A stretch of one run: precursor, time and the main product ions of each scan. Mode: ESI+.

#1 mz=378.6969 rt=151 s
mz:
70.030 84.048 110.042 120.053 127.060 129.076 155.058 166.038 209.073 223.138 226.101 234.107 251.135 263.124
rel. int.:
314 332 999 214 292 870 342 464 207 218 184 270 445 967

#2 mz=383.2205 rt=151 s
mz:
70.030 86.064 110.042 116.042 120.053 127.060 128.063 129.075 155.058 156.060 169.111 215.121 216.124 272.146
rel. int.:
207 97 47 63 41 999 77 44 896 80 76 512 41 98

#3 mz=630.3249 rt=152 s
mz:
129.076 147.052 169.111 183.128 197.109 211.126 217.101 244.113 245.116 312.180 318.155 411.253 627.371 630.325
rel. int.:
123 190 161 199 320 206 475 999 166 338 244 371 238 208

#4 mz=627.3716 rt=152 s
mz:
129.076 147.052 169.111 183.128 197.109 211.126 217.100 244.113 294.169 310.200 312.180 318.155 411.253 627.371
rel. int.:
133 181 183 202 320 229 505 999 143 126 359 241 369 250

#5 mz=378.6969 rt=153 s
mz:
70.030 84.048 110.042 120.053 129.076 166.039 223.138 226.101 234.107 235.104 244.113 251.135 263.124 264.128
rel. int.:
263 343 899 194 897 443 213 169 257 170 161 426 999 175

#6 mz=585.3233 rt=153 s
mz:
70.030 115.058 148.036 169.111 171.054 197.109 198.105 226.101 325.176 339.193 371.184 486.252 487.255 585.322
rel. int.:
161 141 183 223 218 301 255 999 243 275 161 497 157 354

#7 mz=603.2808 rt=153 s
mz:
70.030 147.052 171.054 183.128 184.131 211.125 219.062 247.059 260.145 261.109 326.161 344.118 357.204 358.206
rel. int.:
193 549 348 999 145 458 276 245 260 145 150 170 619 151

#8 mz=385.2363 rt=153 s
mz:
70.030 86.064 110.042 120.053 127.060 129.076 136.050 143.093 155.058 156.059 169.111 215.121 216.124 272.147
rel. int.:
411 187 123 154 999 161 133 73 925 92 251 827 108 167

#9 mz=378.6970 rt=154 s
mz:
70.030 84.048 110.042 120.053 129.076 166.038 223.138 226.102 234.107 235.104 244.113 251.135 263.124 264.128
rel. int.:
274 367 874 205 927 414 197 168 244 160 132 426 999 144

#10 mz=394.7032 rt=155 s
mz:
84.012 86.064 102.025 112.058 132.076 157.085 197.109 227.086 241.114 243.118 258.142 269.110 286.138 371.232
rel. int.:
431 619 475 253 726 199 482 211 966 476 348 477 999 986

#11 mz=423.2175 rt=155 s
mz:
70.030 86.064 129.076 136.050 137.053 147.019 181.076 183.128 197.109 211.126 215.121 242.133 243.118 312.180
rel. int.:
72 88 70 999 114 69 224 73 89 276 149 163 83 91

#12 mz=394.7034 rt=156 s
mz:
84.012 86.064 102.025 112.058 132.075 169.111 197.109 227.085 241.114 243.118 258.141 269.111 286.138 371.232
rel. int.:
409 695 504 233 667 246 551 224 995 486 381 497 999 954

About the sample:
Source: Propionibacterium sp.
Mass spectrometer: impact HD
Extract: SPE HLB, 100% MeOH elution
Material: culture extract of skin isolate
Setting: human skin isolate
Medium: TSB
Study: Human Skin Microbiome Isolates
Keywords: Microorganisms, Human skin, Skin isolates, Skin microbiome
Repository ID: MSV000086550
